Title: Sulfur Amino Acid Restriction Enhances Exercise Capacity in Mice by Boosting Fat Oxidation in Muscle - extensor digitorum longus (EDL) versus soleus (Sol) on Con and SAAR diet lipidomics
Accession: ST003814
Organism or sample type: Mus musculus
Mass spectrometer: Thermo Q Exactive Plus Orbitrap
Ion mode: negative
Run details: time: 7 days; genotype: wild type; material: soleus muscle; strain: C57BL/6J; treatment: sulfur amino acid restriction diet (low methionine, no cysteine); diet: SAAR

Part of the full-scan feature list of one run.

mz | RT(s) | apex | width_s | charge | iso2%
505.388 | 618 | 1.2e5 | 10 | - | -
486.380 | 618 | 9.2e4 | 8 | - | -
586.223 | 618 | 8.8e4 | 10 | - | -
293.249 | 618 | 7.2e4 | 44 | - | -
323.221 | 619 | 4.1e5 | 10 | 1 | -
386.328 | 619 | 1.9e5 | 8 | 1 | -
270.252 | 619 | 1.2e5 | 28 | - | -
713.583 | 619 | 1.2e5 | 11 | 1 | -
584.226 | 619 | 8.7e4 | 8 | - | -
335.179 | 619 | 8.1e4 | 10 | - | -
405.224 | 619 | 7.1e4 | 7 | - | -
327.254 | 621 | 2.8e5 | 8 | 1 | -
757.611 | 622 | 3.7e5 | 11 | 1 | -
760.588 | 622 | 2.5e5 | 7 | 1 | -
733.567 | 622 | 1.8e5 | 13 | 1 | -
397.332 | 622 | 9.3e4 | 16 | - | -
493.426 | 623 | 3.9e5 | 16 | 1 | -
655.444 | 623 | 1.2e5 | 10 | 1 | -
489.343 | 623 | 7.8e4 | 17 | - | -
497.291 | 625 | 2.6e5 | 8 | 1 | -
409.236 | 625 | 1.8e5 | 11 | 1 | -
490.072 | 625 | 1.2e5 | 8 | - | -
488.075 | 625 | 1.1e5 | 10 | - | -
439.416 | 625 | 1.1e5 | 11 | 1 | -
556.422 | 625 | 9.9e4 | 16 | - | -
368.316 | 625 | 9.5e4 | 7 | - | -
367.285 | 625 | 7.3e4 | 37 | - | -
461.348 | 626 | 2.6e5 | 8 | 1 | -
337.193 | 626 | 1.1e5 | 11 | - | -
283.243 | 626 | 9.4e4 | 8 | - | -
963.584 | 626 | 8.3e4 | 11 | 1 | -
551.337 | 626 | 8.1e4 | 17 | - | -
979.845 | 628 | 2.2e5 | 8 | 1 | -
975.547 | 628 | 2.2e5 | 11 | 1 | -
443.240 | 628 | 1.6e5 | 6 | - | -
442.071 | 628 | 1.4e5 | 8 | - | -
349.158 | 628 | 1.2e5 | 8 | - | -
773.642 | 628 | 1.1e5 | 11 | 1 | -
341.306 | 628 | 7.6e4 | 31 | - | -
559.474 | 628 | 6.8e4 | 7 | - | -
482.068 | 629 | 2.1e5 | 10 | 1 | 75
433.332 | 629 | 2.0e5 | 10 | 1 | -
440.075 | 629 | 1.5e5 | 10 | - | -
583.474 | 629 | 8.2e4 | 7 | - | -
777.622 | 629 | 7.0e4 | 14 | - | -
223.028 | 631 | 2.5e5 | 10 | - | -
732.294 | 631 | 2.3e5 | 10 | 1 | -
339.233 | 631 | 9.6e4 | 14 | - | -
242.176 | 632 | 4.3e5 | 11 | 1 | -
295.264 | 632 | 2.8e5 | 11 | 1 | -
746.169 | 632 | 2.6e5 | 10 | 1 | 51
719.150 | 632 | 2.0e5 | 8 | 1 | 73
313.078 | 632 | 1.3e5 | 10 | - | -
239.060 | 632 | 9.1e4 | 11 | - | -
977.562 | 632 | 8.7e4 | 21 | 1 | -
355.322 | 632 | 8.3e4 | 25 | - | -
704.021 | 632 | 7.1e4 | 44 | - | -
315.233 | 633 | 5.7e5 | 25 | 1 | -
661.470 | 633 | 3.5e5 | 7 | 1 | -
467.410 | 633 | 2.1e5 | 11 | 1 | -
508.090 | 633 | 1.2e5 | 8 | - | -
743.474 | 633 | 7.0e4 | 6 | - | -
427.234 | 635 | 4.9e5 | 10 | 1 | -
861.501 | 635 | 3.0e5 | 10 | 1 | 17
763.466 | 635 | 2.8e5 | 7 | 1 | 33
669.458 | 635 | 2.6e5 | 10 | 1 | -
767.688 | 635 | 1.8e5 | 10 | 1 | -
258.819 | 635 | 7.0e4 | 42 | - | -
444.224 | 635 | 6.8e4 | 8 | - | -
341.270 | 636 | 5.4e5 | 18 | 1 | -
770.663 | 636 | 1.4e5 | 14 | 1 | -
506.093 | 636 | 1.3e5 | 10 | - | -
415.322 | 636 | 1.1e5 | 11 | - | -
353.270 | 636 | 7.6e4 | 16 | - | -
869.468 | 636 | 6.8e4 | 7 | - | -
791.451 | 638 | 4.8e5 | 10 | 1 | 42
755.475 | 638 | 4.7e5 | 10 | 1 | 14
818.470 | 638 | 3.3e5 | 11 | 1 | 12
220.147 | 638 | 3.2e5 | 14 | - | -
581.479 | 638 | 2.0e5 | 20 | 1 | -
268.236 | 638 | 1.9e5 | 18 | - | -
551.468 | 638 | 1.7e5 | 31 | 1 | -
670.409 | 638 | 8.2e4 | 10 | - | -
502.111 | 638 | 7.4e4 | 8 | - | -
383.353 | 639 | 9.8e4 | 15 | - | -
504.109 | 639 | 7.2e4 | 10 | - | -
665.501 | 639 | 6.9e4 | 13 | 1 | -
915.458 | 639 | 6.7e4 | 10 | - | -
750.305 | 640 | 5.1e5 | 25 | 1 | -
523.473 | 640 | 1.8e5 | 20 | 1 | -
766.614 | 640 | 1.3e5 | 13 | - | -
949.605 | 640 | 1.2e5 | 11 | 1 | -
341.248 | 640 | 1.0e5 | 13 | - | -
303.070 | 642 | 2.8e5 | 10 | 3 | -
753.280 | 642 | 2.8e5 | 15 | 1 | -
887.619 | 642 | 2.2e5 | 13 | 1 | 24
553.484 | 642 | 1.5e5 | 13 | 1 | -
586.469 | 642 | 7.8e4 | 10 | - | -
699.190 | 643 | 4.5e5 | 13 | 1 | 76
726.261 | 643 | 1.6e5 | 18 | 1 | -
365.268 | 643 | 9.6e4 | 13 | - | -
502.296 | 643 | 9.4e4 | 11 | - | -
994.522 | 643 | 9.4e4 | 8 | 1 | -
381.245 | 643 | 9.1e4 | 6 | - | -
507.442 | 643 | 8.6e4 | 24 | - | -
710.266 | 643 | 7.8e4 | 15 | - | -
477.359 | 643 | 7.8e4 | 10 | - | -
481.113 | 643 | 7.6e4 | 10 | - | -
469.332 | 643 | 7.6e4 | 13 | - | -
443.228 | 643 | 7.3e4 | 8 | - | -
643.438 | 643 | 7.2e4 | 14 | - | -
383.317 | 643 | 7.0e4 | 15 | - | -
467.239 | 645 | 5.0e5 | 15 | 1 | -
519.312 | 645 | 4.1e5 | 8 | 1 | -
607.474 | 645 | 3.3e5 | 8 | 1 | 19
441.267 | 645 | 2.6e5 | 8 | 1 | -
388.211 | 645 | 2.2e5 | 14 | - | -
711.458 | 645 | 1.9e5 | 10 | 1 | -
549.242 | 645 | 1.7e5 | 13 | 1 | -
532.213 | 645 | 1.4e5 | 11 | 1 | -
483.314 | 645 | 1.3e5 | 11 | - | -
524.085 | 645 | 1.3e5 | 10 | - | -
416.317 | 645 | 1.3e5 | 7 | - | -
737.285 | 645 | 1.1e5 | 16 | - | -
580.116 | 645 | 1.1e5 | 11 | - | -
439.379 | 645 | 1.1e5 | 8 | - | -
999.560 | 645 | 1.1e5 | 8 | - | -
371.220 | 645 | 1.0e5 | 10 | - | -
511.400 | 645 | 8.9e4 | 11 | - | -
955.677 | 645 | 8.2e4 | 6 | - | -
227.165 | 645 | 7.6e4 | 116 | - | -
399.221 | 646 | 5.6e5 | 11 | 1 | 8
468.088 | 646 | 1.3e5 | 14 | - | -
443.194 | 646 | 1.2e5 | 13 | - | -
687.412 | 646 | 9.7e4 | 17 | - | -
363.189 | 646 | 8.9e4 | 11 | - | -
389.306 | 646 | 8.6e4 | 44 | - | -
587.504 | 646 | 8.1e4 | 8 | - | -
470.085 | 646 | 7.0e4 | 6 | - | -
361.192 | 647 | 3.2e5 | 18 | - | -
415.216 | 647 | 1.5e5 | 7 | - | -
259.119 | 647 | 6.6e4 | 107 | - | -
983.876 | 649 | 4.2e5 | 15 | 1 | 15
325.275 | 649 | 3.0e5 | 13 | - | -
468.068 | 649 | 2.2e5 | 14 | - | -
307.264 | 649 | 1.5e5 | 20 | - | -
393.278 | 649 | 1.5e5 | 8 | - | -
626.271 | 649 | 1.3e5 | 8 | - | -
518.143 | 649 | 1.2e5 | 6 | - | -
227.129 | 649 | 1.1e5 | 14 | - | -
676.986 | 649 | 1.1e5 | 41 | - | -
751.576 | 649 | 1.1e5 | 23 | - | -
637.469 | 649 | 1.0e5 | 7 | - | -
475.233 | 649 | 9.7e4 | 10 | - | -
623.526 | 649 | 9.6e4 | 7 | - | -
732.338 | 649 | 8.1e4 | 8 | - | -
663.458 | 650 | 4.5e5 | 8 | 1 | -
699.603 | 650 | 4.4e5 | 8 | 1 | -
473.282 | 650 | 2.9e5 | 31 | - | -
946.525 | 650 | 2.8e5 | 6 | 1 | -
521.457 | 650 | 1.9e5 | 28 | - | -
745.461 | 650 | 1.7e5 | 8 | - | -
708.414 | 650 | 1.5e5 | 11 | - | -
241.108 | 650 | 1.3e5 | 11 | - | -
516.312 | 650 | 1.2e5 | 14 | - | -
215.129 | 650 | 8.6e4 | 18 | - | -
433.113 | 652 | 5.3e5 | 10 | - | -
762.634 | 652 | 5.2e5 | 14 | - | -
811.677 | 652 | 4.8e5 | 10 | 1 | -
734.310 | 652 | 4.0e5 | 35 | - | -
236.105 | 652 | 3.6e5 | 7 | - | -
488.151 | 652 | 3.1e5 | 13 | - | -
490.147 | 652 | 3.1e5 | 10 | - | -
485.312 | 652 | 3.0e5 | 8 | - | -
221.155 | 652 | 3.0e5 | 17 | - | -
472.298 | 652 | 2.8e5 | 10 | - | -
859.676 | 652 | 2.7e5 | 8 | - | -
258.251 | 652 | 2.5e5 | 13 | - | -
431.194 | 652 | 2.4e5 | 7 | - | -
442.116 | 652 | 2.0e5 | 8 | - | -
223.849 | 652 | 2.0e5 | 7 | - | -
481.426 | 652 | 1.9e5 | 13 | - | -
975.682 | 652 | 1.8e5 | 11 | - | -
429.112 | 652 | 1.7e5 | 13 | - | -
478.082 | 652 | 9.7e4 | 11 | - | -
409.311 | 652 | 7.6e4 | 8 | - | -
649.542 | 652 | 6.7e4 | 14 | - | -
223.885 | 653 | 6.0e5 | 10 | - | -
219.855 | 653 | 5.6e5 | 10 | - | -
442.152 | 653 | 4.5e5 | 8 | 1 | -
427.114 | 653 | 4.1e5 | 7 | - | -
685.396 | 653 | 4.0e5 | 14 | 1 | -
254.844 | 653 | 3.6e5 | 11 | - | -
388.285 | 653 | 3.6e5 | 10 | - | -
422.229 | 653 | 3.5e5 | 17 | - | -
351.221 | 653 | 3.5e5 | 13 | - | -
353.210 | 653 | 3.5e5 | 11 | - | -
431.112 | 653 | 3.0e5 | 11 | - | -
484.213 | 653 | 2.9e5 | 11 | - | -
991.579 | 653 | 2.6e5 | 8 | 1 | -
